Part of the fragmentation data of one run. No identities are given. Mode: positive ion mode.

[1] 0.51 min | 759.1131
#	M/Z	Relative
1	624.0311	4.0
2	623.0330	13.7
3	622.0282	100.0
4	558.0164	2.4
5	540.0085	9.2
6	477.9902	1.9
7	475.9932	1.8
8	455.9865	2.7
9	415.9734	1.6
10	393.9686	3.2
11	349.9666	2.0
12	331.9542	3.2
13	309.9569	2.2
14	289.9408	2.2
15	139.0955	3.6
16	138.0911	39.6
17	122.0692	3.9
18	121.0657	29.4

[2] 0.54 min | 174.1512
#	M/Z	Relative
1	174.1491	100.0
2	172.0516	5.8
3	171.0759	4.2
4	167.0639	7.9
5	166.9518	5.1
6	162.0543	8.3
7	157.9962	7.2
8	150.0136	12.7
9	149.9364	3.9
10	144.9636	7.9
11	131.9989	6.9
12	118.0848	7.6
13	117.0753	6.5
14	99.0549	6.0
15	93.9774	5.6

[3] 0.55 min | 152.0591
#	M/Z	Relative
1	152.0576	56.2
2	146.9876	8.6
3	135.0300	5.3
4	133.0863	21.9
5	128.0064	4.6
6	112.0039	3.6
7	111.0829	4.2
8	110.0339	3.2
9	107.9587	5.3
10	107.0723	4.2
11	90.0654	12.2
12	89.0587	100.0

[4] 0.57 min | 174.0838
#	M/Z	Relative
1	174.0831	100.0
2	155.0654	6.3
3	138.1246	5.8
4	132.0150	9.1
5	129.1015	7.1
6	128.9891	6.6
7	126.9673	6.1
8	124.9645	5.0
9	116.0675	7.6
10	115.0763	9.3
11	102.9695	7.3
12	99.0048	7.6

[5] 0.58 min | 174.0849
#	M/Z	Relative
1	174.0837	100.0
2	147.9743	3.5
3	147.0481	6.0
4	135.1773	9.5
5	131.9487	3.9
6	129.9946	5.8
7	126.9685	4.3
8	120.0650	4.8
9	104.0195	8.4
10	87.0400	5.2

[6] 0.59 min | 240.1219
#	M/Z	Relative
1	240.1241	86.6
2	231.0211	6.7
3	223.1061	11.1
4	194.0326	9.0
5	179.0916	21.9
6	178.0856	100.0
7	172.0458	11.6
8	163.1495	6.7
9	161.0551	17.0
10	160.0794	21.4
11	150.0948	12.4
12	143.0495	8.8
13	137.0572	8.5
14	134.0638	7.5
15	133.0898	11.1
16	133.0703	9.8
17	130.0646	7.0
18	127.9811	7.2

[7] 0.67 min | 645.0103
#	M/Z	Relative
1	634.3318	75.0
2	549.1321	81.2
3	546.1206	53.1
4	514.0461	68.8
5	485.9996	68.8
6	476.9540	68.8
7	439.1342	75.0
8	391.0760	53.1
9	350.0367	78.1
10	334.0531	62.5
11	333.0000	93.8
12	332.8693	71.8
13	320.0745	59.4
14	308.9966	62.5
15	271.9946	100.0
16	270.1310	90.6
17	224.0029	53.1
18	174.9856	81.2

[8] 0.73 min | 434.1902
#	M/Z	Relative
1	434.1862	100.0
2	392.1845	20.1
3	385.1651	7.2
4	385.0550	9.2
5	382.1888	7.2
6	375.1483	7.0
7	344.2169	9.2
8	307.1288	7.8
9	273.1554	7.0
10	247.1113	7.8
11	222.9565	7.8
12	196.1521	9.5
13	183.0295	8.1
14	169.0965	9.7
15	166.0825	7.8
16	165.0037	10.3
17	153.1002	8.1
18	139.0506	7.5

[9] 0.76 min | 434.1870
#	M/Z	Relative
1	434.1851	100.0
2	414.0247	9.3
3	392.1757	11.1
4	335.3677	9.3
5	312.0878	7.8
6	311.0380	7.8
7	283.1774	11.4
8	260.9578	7.5
9	257.2056	7.8
10	239.9396	8.4
11	237.0908	9.0
12	235.0531	10.8
13	228.0753	8.7
14	220.1034	10.5
15	201.0727	15.9
16	193.0459	9.3
17	169.0934	7.8
18	121.0861	6.9

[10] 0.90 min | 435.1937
#	M/Z	Relative
1	435.1952	100.0
2	398.1693	23.8
3	392.1846	26.2
4	375.1512	30.2
5	370.2045	23.8
6	357.2286	27.8
7	354.0383	23.8
8	319.9751	27.8
9	306.1375	63.5
10	287.1162	23.8
11	269.0928	22.2
12	264.1150	23.8
13	206.0687	25.4
14	201.0752	30.2
15	169.0992	32.5
16	159.0610	27.0
17	155.9041	23.8
18	134.9944	24.6

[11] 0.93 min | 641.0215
#	M/Z	Relative
1	639.1392	40.3
2	638.9127	37.5
3	631.0150	30.6
4	622.0240	58.3
5	603.9957	30.6
6	602.0114	100.0
7	562.0094	37.5
8	529.5168	33.3
9	524.7657	34.7
10	512.8640	66.7
11	509.9765	54.2
12	439.9807	30.6
13	435.0606	45.8
14	386.9231	34.7
15	365.1130	29.2
16	262.1219	51.4
17	238.9705	29.2
18	211.9673	36.1

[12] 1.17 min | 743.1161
#	M/Z	Relative
1	721.0099	9.0
2	665.5926	10.7
3	623.0252	15.2
4	622.0253	100.0
5	541.1616	8.3
6	540.0086	13.5
7	533.0199	6.6
8	490.9783	9.3
9	475.9919	8.6
10	473.0078	6.9
11	441.9064	6.9
12	361.1024	8.0
13	333.9568	11.4
14	274.9345	6.9
15	246.9328	14.9
16	204.9749	7.3
17	122.0950	23.9
18	122.0762	8.3

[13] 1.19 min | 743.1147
#	M/Z	Relative
1	643.9920	8.4
2	627.8416	9.2
3	624.0171	11.7
4	623.0292	13.3
5	622.0887	8.9
6	622.0238	100.0
7	489.0743	7.3
8	445.8549	8.4
9	415.9810	8.7
10	413.9789	7.0
11	412.0692	9.8
12	411.9818	7.3
13	393.9739	10.8
14	392.9729	6.8
15	392.0355	8.4
16	329.9536	10.3
17	122.0947	20.1
18	105.0705	6.8

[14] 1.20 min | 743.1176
#	M/Z	Relative
1	652.8601	8.1
2	649.3329	9.7
3	625.0596	8.1
4	624.0295	7.8
5	623.0186	10.6
6	622.0338	100.0
7	558.0263	9.7
8	522.9372	8.1
9	506.2495	9.5
10	489.9609	9.5
11	427.0114	8.4
12	356.8775	9.7
13	351.9494	8.1
14	314.0040	9.2
15	179.0310	9.2
16	123.0975	8.6
17	122.0976	44.8
18	105.0730	16.4

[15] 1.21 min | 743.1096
#	M/Z	Relative
1	705.9742	6.8
2	623.0303	24.8
3	622.0275	100.0
4	621.9760	8.0
5	613.1133	8.8
6	544.9457	9.7
7	542.0192	8.0
8	477.9848	6.2
9	438.0017	7.3
10	429.8042	9.0
11	411.9794	7.3
12	396.0175	7.5
13	331.9603	10.7
14	310.0894	8.8
15	295.8236	6.2
16	269.9285	6.2
17	122.0979	29.2
18	118.0831	8.0

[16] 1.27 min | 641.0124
#	M/Z	Relative
1	602.0185	89.6
2	581.7325	47.9
3	580.6337	54.1
4	541.9915	87.5
5	516.3008	100.0
6	497.5570	56.2
7	496.9353	47.9
8	459.7505	47.9
9	457.9880	52.1
10	443.9066	52.1
11	413.0334	52.1
12	406.0146	56.2
13	372.9128	66.7
14	262.9405	64.6
15	237.0422	50.0
16	224.0510	54.1
17	207.0582	52.1
18	99.0792	58.3

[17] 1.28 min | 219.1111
#	M/Z	Relative
1	219.1076	64.6
2	217.1059	100.0
3	187.1108	10.8
4	178.9517	11.8
5	172.0913	7.3
6	164.0308	17.4
7	158.0853	5.9
8	145.0298	7.3
9	128.0464	11.5
10	118.0853	8.3
11	105.0134	11.5
12	99.0468	7.6
13	87.0434	8.3
14	85.0653	11.1

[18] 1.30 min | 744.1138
#	M/Z	Relative
1	624.0362	7.6
2	623.0374	10.5
3	622.0273	100.0
4	603.9373	4.7
5	574.8113	4.7
6	517.9755	5.0
7	478.0003	4.3
8	477.9295	5.6
9	416.9274	4.3
10	410.4765	4.5
11	351.9671	10.5
12	302.9336	5.0
13	289.9456	4.3
14	229.9276	8.4
15	204.9508	4.5
16	185.0358	5.1
17	122.0975	34.3
18	105.0739	5.4

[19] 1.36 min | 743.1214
#	M/Z	Relative
1	719.9913	4.4
2	706.9786	6.5
3	624.0297	17.4
4	623.0406	17.6
5	622.0332	100.0
6	621.8827	8.5
7	613.9870	5.3
8	557.9979	5.1
9	493.9808	4.8
10	457.9892	7.7
11	455.9888	4.8
12	446.8796	4.9
13	402.9298	4.2
14	383.9624	5.3
15	353.9673	6.2
16	333.9568	6.2
17	331.9560	7.4
18	122.0977	41.6

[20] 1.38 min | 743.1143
#	M/Z	Relative
1	707.4265	6.2
2	705.9870	5.4
3	649.9890	5.2
4	625.0177	4.7
5	624.0320	6.4
6	623.0287	15.4
7	622.0273	100.0
8	480.9590	5.2
9	460.9599	5.1
10	415.9666	4.9
11	393.9698	5.6
12	318.1452	5.7
13	252.9290	4.7
14	235.2283	4.7
15	231.0539	5.2
16	123.1003	11.3
17	122.0977	15.2
18	105.0690	5.7

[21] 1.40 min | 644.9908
#	M/Z	Relative
1	641.5109	88.4
2	631.1326	48.9
3	622.0349	46.5
4	585.3872	100.0
5	582.0153	53.5
6	575.2875	46.5
7	544.9006	44.2
8	523.0201	55.8
9	486.1436	58.2
10	449.8086	39.5
11	415.0232	48.9
12	361.2120	58.2
13	307.8977	39.5
14	280.0222	46.5
15	251.9470	46.5

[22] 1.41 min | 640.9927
#	M/Z	Relative
1	637.9869	25.0
2	602.0106	100.0
3	562.0110	22.0
4	560.9964	19.0
5	546.3570	33.0
6	541.9811	26.0
7	517.9305	18.0
8	474.9536	25.0
9	463.9653	20.0
10	457.1207	36.0
11	393.9607	22.0
12	362.9237	34.0
13	287.9541	21.0
14	278.8697	19.0
15	267.0223	26.0
16	265.0713	24.0
17	241.1671	21.0
18	217.1447	33.0

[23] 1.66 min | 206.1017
#	M/Z	Relative
1	189.0729	14.3
2	188.0710	100.0
3	182.9872	6.1
4	164.0349	5.9
5	159.0939	5.0
6	153.1229	7.4
7	149.1321	4.8
8	146.0596	27.4
9	145.9218	6.3
10	143.0759	6.3
11	142.0644	3.4
12	132.0845	11.0
13	130.0683	7.8
14	130.0536	4.2
15	118.0657	8.2
16	115.0554	4.4
17	97.0650	3.4

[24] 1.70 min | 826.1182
#	M/Z	Relative
1	789.3904	8.6
2	661.9794	9.2
3	644.0090	10.9
4	623.0422	16.2
5	622.0297	100.0
6	621.9550	12.5
7	608.0104	11.6
8	502.0941	12.5
9	439.9728	14.2
10	393.9737	8.3
11	357.0442	9.2
12	337.8866	9.9
13	311.0598	11.2
14	269.9171	9.6
15	205.0969	18.8
16	188.0709	19.8
17	165.0687	10.6
18	144.0788	10.2

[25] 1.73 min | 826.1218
#	M/Z	Relative
1	650.1295	8.0
2	623.0323	13.8
3	622.0283	100.0
4	621.9498	11.5
5	603.0072	6.3
6	566.9722	6.1
7	558.0195	8.2
8	517.9963	7.0
9	499.5731	7.0
10	490.1909	7.5
11	430.0774	6.3
12	414.9775	7.0
13	391.9855	6.1
14	205.0935	8.9
15	188.0702	21.8
16	182.9693	5.9
17	146.0609	8.2
18	144.0825	7.0

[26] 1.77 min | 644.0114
#	M/Z	Relative
1	644.0091	100.0
2	641.4825	6.6
3	640.9973	21.1
4	635.0331	6.6
5	602.0259	14.0
6	597.9591	5.0
7	580.1266	4.5
8	572.9117	4.4
9	539.9131	3.9
10	516.9975	8.6
11	493.1479	4.8
12	474.1237	4.4
13	458.5114	3.9
14	433.0973	3.8
15	376.8477	5.0
16	334.1430	4.4
17	241.9848	3.9
18	239.0853	4.2

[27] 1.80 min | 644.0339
#	M/Z	Relative
1	642.2007	36.2
2	641.4965	43.5
3	641.0095	40.6
4	602.0110	71.0
5	582.0178	33.3
6	555.1161	31.9
7	545.5714	36.2
8	525.2291	33.3
9	523.0115	63.8
10	490.4862	34.8
11	443.1795	43.5
12	418.0826	47.8
13	397.9349	31.9
14	387.1740	31.9
15	386.9220	34.8
16	363.1653	34.8
17	316.9474	36.2
18	252.9326	100.0

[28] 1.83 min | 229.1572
#	M/Z	Relative
1	229.1563	46.5
2	216.0925	5.6
3	206.0538	7.2
4	187.9660	5.6
5	186.1272	7.0
6	184.0879	4.5
7	181.9646	6.1
8	149.1182	7.0
9	135.9433	7.2
10	128.9517	5.1
11	116.0721	100.0
12	108.0157	8.3
13	86.0957	47.1
14	84.9614	7.8

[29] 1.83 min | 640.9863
#	M/Z	Relative
1	613.2251	33.9
2	606.6381	39.6
3	602.0178	100.0
4	542.9879	45.3
5	522.0118	60.3
6	520.9553	33.9
7	519.0282	69.8
8	518.0038	35.8
9	513.1554	54.7
10	482.2352	35.8
11	481.1765	64.1
12	476.4238	60.3
13	458.8082	39.6
14	436.4556	39.6
15	414.1653	39.6
16	320.0078	43.4
17	297.0745	35.8
18	250.1008	43.4

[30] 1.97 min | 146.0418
#	M/Z	Relative
1	146.0434	100.0
2	143.0423	10.9
3	142.0349	5.3
4	141.0544	6.3
5	133.0314	16.0
6	128.0843	4.8
7	126.0426	40.5
8	124.0171	4.8
9	122.0432	8.1
10	119.9763	6.6
11	115.0047	7.6
12	104.0318	7.1

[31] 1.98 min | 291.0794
#	M/Z	Relative
1	289.0852	100.0
2	280.9365	6.6
3	278.0535	7.9
4	274.0445	6.6
5	270.9191	9.0
6	255.9683	6.9
7	247.1076	6.6
8	235.0492	7.9
9	207.0540	9.8
10	203.0617	8.7
11	192.8865	7.1
12	192.0097	6.9
13	174.0023	8.7
14	170.0734	10.6
15	166.0861	9.8
16	151.0497	7.1
17	131.0826	9.3
18	116.0752	7.7

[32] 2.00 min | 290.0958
#	M/Z	Relative
1	290.0988	100.0
2	288.1797	28.6
3	280.9396	24.8
4	271.1686	36.2
5	261.0811	33.3
6	244.0435	24.8
7	243.0992	24.8
8	241.0817	27.6
9	231.0851	84.8
10	221.0670	32.4
11	212.9106	26.7
12	211.0860	26.7
13	196.1201	37.2
14	159.0305	36.2
15	158.0984	30.5
16	148.0598	34.3
17	120.0843	35.3
18	118.0849	34.3

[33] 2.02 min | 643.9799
#	M/Z	Relative
1	641.5065	22.2
2	641.0041	100.0
3	637.9749	22.2
4	602.0101	28.7
5	599.0278	33.3
6	580.6132	25.9
7	545.7037	45.4
8	536.1579	24.1
9	470.9721	22.2
10	440.0579	26.9
11	384.0931	22.2
12	319.9359	28.7
13	309.8961	27.8
14	292.9424	21.3
15	226.9155	24.1
16	215.1260	25.0
17	194.9750	25.9
18	133.0790	23.2

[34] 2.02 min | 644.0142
#	M/Z	Relative
1	644.0106	100.0
2	642.0122	8.1
3	640.9996	17.7
4	617.8036	4.9
5	602.0225	7.1
6	565.4746	4.6
7	552.6403	4.8
8	548.8962	4.6
9	545.1476	4.6
10	544.2094	4.8
11	523.0101	4.9
12	443.9022	4.6
13	414.0641	4.4
14	397.9665	6.5
15	347.1089	4.1
16	254.9291	4.6
17	246.9357	5.4
18	166.0529	6.1

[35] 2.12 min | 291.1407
#	M/Z	Relative
1	291.1434	100.0
2	289.2253	6.0
3	289.0649	7.1
4	274.0725	6.8
5	272.1361	8.0
6	265.0808	6.5
7	259.1168	18.8
8	251.0876	6.0
9	246.8580	8.0
10	225.0504	8.5
11	219.0175	8.8
12	204.0033	7.7
13	173.0545	9.1
14	163.0771	6.0
15	147.0705	7.4
16	141.0056	7.4
17	120.0658	6.8
18	114.0537	8.0

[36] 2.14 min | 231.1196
#	M/Z	Relative
1	231.1228	100.0
2	225.0569	4.9
3	216.0525	7.0
4	211.0334	5.1
5	209.0071	5.4
6	197.1570	5.9
7	195.8768	4.9
8	188.9364	5.9
9	184.1360	4.6
10	133.0588	8.4
11	118.0751	4.9

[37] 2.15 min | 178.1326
#	M/Z	Relative
1	169.0836	50.7
2	164.0161	69.6
3	150.0172	30.4
4	130.9979	40.6
5	128.9485	30.4
6	120.0494	47.8
7	119.0467	100.0
8	86.1007	27.5

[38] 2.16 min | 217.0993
#	M/Z	Relative
1	214.0796	13.6
2	199.0947	21.1
3	194.9407	12.2
4	190.9604	17.7
5	149.0132	10.9
6	144.0819	100.0
7	130.9343	16.3
8	127.1223	20.4
9	117.0719	19.0
10	114.9639	17.0
11	84.9569	10.9

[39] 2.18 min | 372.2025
#	M/Z	Relative
1	372.2022	100.0
2	357.0327	8.8
3	348.0041	9.0
4	339.2212	7.1
5	334.0854	7.4
6	311.1452	11.0
7	288.8798	9.0
8	281.1431	7.4
9	270.0049	8.8
10	247.9317	19.2
11	247.9049	6.8
12	229.9573	8.2
13	227.1740	8.5
14	207.0658	6.8
15	206.0844	8.5
16	202.9060	7.7
17	178.0842	43.0
18	177.1161	7.1

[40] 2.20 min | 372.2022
#	M/Z	Relative
1	372.2029	100.0
2	367.0779	4.9
3	323.2752	7.5
4	284.8241	4.9
5	270.0675	5.4
6	244.1373	5.1
7	242.0815	5.1
8	209.0955	5.2
9	179.0918	5.5
10	178.0877	45.7
11	169.0471	4.5
12	164.0712	4.8
13	163.0659	4.8
14	155.0817	4.6
15	153.0940	5.1
16	132.0854	5.2
17	130.0859	4.5
18	115.0550	4.5

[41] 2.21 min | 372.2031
#	M/Z	Relative
1	372.2034	100.0
2	370.1276	5.3
3	362.7189	5.4
4	349.0054	7.3
5	338.2090	6.8
6	324.9133	7.3
7	309.3255	5.9
8	295.1198	5.3
9	246.9364	5.3
10	230.1035	6.1
11	229.9201	7.4
12	192.0348	6.1
13	186.0228	5.3
14	179.0535	5.8
15	178.0872	66.5
16	161.0603	16.2
17	160.0773	17.8
18	127.9782	5.6

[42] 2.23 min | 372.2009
#	M/Z	Relative
1	372.2016	100.0
2	339.0070	8.8
3	319.9939	6.3
4	313.0734	6.7
5	296.8625	6.1
6	283.1723	6.5
7	247.9209	7.5
8	196.9296	5.4
9	187.0801	7.1
10	179.0865	8.8
11	178.0888	58.8
12	163.0753	7.1
13	160.0783	6.3
14	157.1060	5.9
15	154.8803	6.7
16	143.0501	18.6
17	133.1065	8.8
18	133.0637	7.1

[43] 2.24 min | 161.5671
#	M/Z	Relative
1	151.9535	6.9
2	148.0577	51.2
3	145.0209	7.2
4	143.0024	6.0
5	141.0255	4.8
6	139.9818	8.1
7	139.0530	100.0
8	134.0590	8.4
9	126.0461	75.3
10	122.0431	10.8
11	119.0024	16.9
12	118.9557	6.3
13	117.0381	22.3
14	115.0302	9.0
15	113.0324	10.8
16	103.9443	5.7
17	100.9870	8.7
18	96.0417	6.9

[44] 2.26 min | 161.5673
#	M/Z	Relative
1	148.0571	34.4
2	145.0187	13.4
3	139.0522	100.0
4	137.0101	6.4
5	135.0458	10.9
6	134.9978	4.1
7	133.0184	6.4
8	126.0452	21.2
9	124.9906	13.2
10	119.0022	18.9
11	117.0390	5.6
12	113.0363	14.0
13	104.0285	7.2
14	100.9798	4.1
15	100.0200	3.9
16	88.9891	4.3

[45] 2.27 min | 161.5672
#	M/Z	Relative
1	160.0250	17.4
2	148.0590	23.7
3	143.0029	12.1
4	139.0507	100.0
5	138.0437	18.3
6	137.0223	11.2
7	135.0522	16.5
8	126.0441	91.5
9	120.1268	21.4
10	117.0380	11.6
11	117.0034	8.5
12	112.0574	22.3

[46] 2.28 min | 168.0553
#	M/Z	Relative
1	168.0555	100.0
2	163.0266	3.2
3	159.0357	3.1
4	155.0462	7.0
5	148.0602	11.7
6	146.0425	5.9
7	144.9600	2.8
8	139.0522	28.8
9	135.0474	3.9
10	126.9847	2.6
11	126.0412	2.8
12	123.0797	3.4
13	113.0378	6.6
14	111.0441	3.4
15	104.0308	3.1
16	100.0292	7.4
17	84.9599	4.9

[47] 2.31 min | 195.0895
#	M/Z	Relative
1	195.0924	100.0
2	183.9845	4.8
3	177.1003	7.5
4	149.0949	18.9
5	149.0137	7.0
6	138.9875	6.1
7	138.0694	13.3
8	135.0425	6.8
9	133.9947	5.8
10	133.0855	5.8
11	124.9689	6.1
12	122.0459	7.0
13	121.0607	5.8
14	93.0709	6.1
15	91.0547	9.4
16	89.0615	13.8

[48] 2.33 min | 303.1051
#	M/Z	Relative
1	303.1068	100.0
2	297.0912	15.7
3	294.1331	13.2
4	285.1727	18.8
5	284.1801	60.9
6	255.0800	28.9
7	240.0826	15.7
8	238.1149	19.3
9	231.0847	15.2
10	223.1310	22.8
11	221.1132	14.2
12	220.9621	13.2
13	196.9740	18.3
14	186.1310	15.2
15	131.0888	15.2
16	114.0925	13.7
17	108.0422	19.8
18	89.0537	13.7

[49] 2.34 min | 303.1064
#	M/Z	Relative
1	301.1576	72.7
2	293.0880	72.7
3	284.1505	72.7
4	260.0496	75.0
5	255.0815	84.1
6	211.0956	90.9
7	191.9654	75.0
8	189.1202	70.5
9	187.0761	77.3
10	176.0724	93.2
11	165.0861	65.9
12	163.0391	72.7
13	156.0296	90.9
14	155.0353	68.2
15	145.0767	100.0
16	144.1051	72.7
17	134.0888	79.6
18	116.0798	65.9

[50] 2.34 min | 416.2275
#	M/Z	Relative
1	416.2296	100.0
2	399.0838	9.8
3	396.1212	15.0
4	372.0952	10.1
5	347.1367	9.8
6	325.1169	8.7
7	279.0498	11.3
8	274.1687	10.7
9	272.9989	11.0
10	235.1175	10.1
11	227.0132	8.7
12	224.0819	9.8
13	178.0859	83.0
14	175.0748	9.8
15	166.0598	12.7
16	161.0630	8.7
17	133.0866	9.2
18	130.0666	9.2

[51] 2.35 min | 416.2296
#	M/Z	Relative
1	416.2263	100.0
2	414.2422	4.1
3	414.1835	5.1
4	388.6670	4.3
5	368.0907	6.5
6	350.1078	3.8
7	339.0976	5.4
8	279.1776	6.1
9	270.0941	4.6
10	263.8939	3.8
11	215.1329	5.4
12	179.0887	12.6
13	178.0867	54.7
14	158.0593	4.2
15	151.0408	5.8
16	149.0625	4.2
17	131.0481	4.1
18	122.0636	5.0

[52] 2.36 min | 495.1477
#	M/Z	Relative
1	495.1461	100.0
2	493.4970	6.2
3	493.2203	5.2
4	493.1577	5.2
5	448.1591	6.2
6	418.1160	5.7
7	402.2367	6.6
8	380.1718	4.6
9	376.0647	6.4
10	357.0695	7.1
11	351.2063	6.2
12	302.1021	4.6
13	270.9823	4.8
14	267.1747	6.6
15	262.1337	7.7
16	229.0431	7.5
17	219.0936	5.0
18	158.9809	5.2

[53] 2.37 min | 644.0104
#	M/Z	Relative
1	644.0131	100.0
2	641.9970	14.1
3	641.2342	11.9
4	640.9978	16.2
5	640.2462	8.8
6	545.5802	10.0
7	497.0558	8.4
8	469.2904	10.9
9	368.9839	10.9
10	326.1344	10.0
11	313.1019	9.7
12	306.0258	8.8
13	294.1020	11.6
14	268.0909	8.1
15	226.0278	9.1
16	188.0883	8.8
17	120.0807	8.4
18	83.0489	9.1

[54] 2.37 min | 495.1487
#	M/Z	Relative
1	495.1493	100.0
2	493.1676	6.9
3	493.1076	5.7
4	395.1873	3.9
5	394.2258	3.9
6	388.1095	5.1
7	375.1943	13.5
8	360.2243	4.3
9	355.0255	3.9
10	302.0206	4.4
11	228.1311	4.2
12	223.0476	5.9
13	196.1093	4.0
14	177.1165	5.1
15	149.1007	4.2
16	149.0229	3.9
17	123.0797	3.9
18	107.0518	4.7

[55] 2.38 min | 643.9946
#	M/Z	Relative
1	642.2778	65.3
2	641.0069	100.0
3	602.0128	69.4
4	580.8027	65.3
5	534.0358	73.5
6	519.0323	67.3
7	496.0450	65.3
8	487.6599	71.4
9	443.1912	61.2
10	386.0372	71.4
11	325.1643	57.1
12	323.2726	89.8
13	311.1880	87.8
14	299.7953	57.1
15	290.1024	57.1
16	220.0921	61.2
17	162.8448	73.5
18	147.0783	67.3

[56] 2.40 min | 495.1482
#	M/Z	Relative
1	495.1488	100.0
2	493.2242	4.0
3	493.1649	4.7
4	475.1564	3.3
5	413.4531	2.8
6	375.1994	8.1
7	374.1718	3.2
8	371.2063	2.8
9	370.0876	2.7
10	362.0484	2.9
11	334.0446	2.8
12	312.1533	2.8
13	279.0604	2.7
14	182.0760	2.8
15	175.1155	2.8
16	142.0638	3.6
17	127.0409	3.2
18	119.0757	3.0

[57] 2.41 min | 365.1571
#	M/Z	Relative
1	365.1573	76.3
2	363.1631	100.0
3	363.0931	2.9
4	362.9204	1.5
5	362.2464	1.2
6	320.1369	1.2
7	305.1585	1.6
8	304.0553	1.4
9	302.9982	1.2
10	299.8911	1.2
11	272.0041	1.2
12	253.1278	1.2
13	233.0762	1.2
14	221.1339	1.2
15	218.1044	1.4
16	173.0774	1.4
17	165.1068	1.7
18	127.0398	1.1

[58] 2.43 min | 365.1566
#	M/Z	Relative
1	365.1583	35.5
2	363.1628	100.0
3	306.1646	1.2
4	305.1576	10.0

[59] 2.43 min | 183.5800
#	M/Z	Relative
1	181.0394	12.8
2	177.9813	7.4
3	163.0296	17.4
4	162.9946	6.9
5	161.0651	100.0
6	160.0645	7.3
7	159.9705	18.3
8	157.0158	7.6
9	148.0588	40.8
10	147.0253	6.0
11	145.0160	11.5
12	139.0517	47.9
13	135.0463	5.3
14	126.0434	25.2
15	118.9995	5.3
16	117.0406	9.9
17	97.9718	16.5
18	75.0555	6.9

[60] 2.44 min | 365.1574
#	M/Z	Relative
1	365.1593	12.6
2	363.1626	100.0
3	306.1621	1.4
4	305.1574	11.2

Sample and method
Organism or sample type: Homo sapiens
Mass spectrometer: maXis
Study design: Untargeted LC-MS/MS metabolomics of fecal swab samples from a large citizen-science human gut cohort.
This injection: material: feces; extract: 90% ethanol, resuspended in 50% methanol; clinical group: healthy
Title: AmericanGut3K dataset
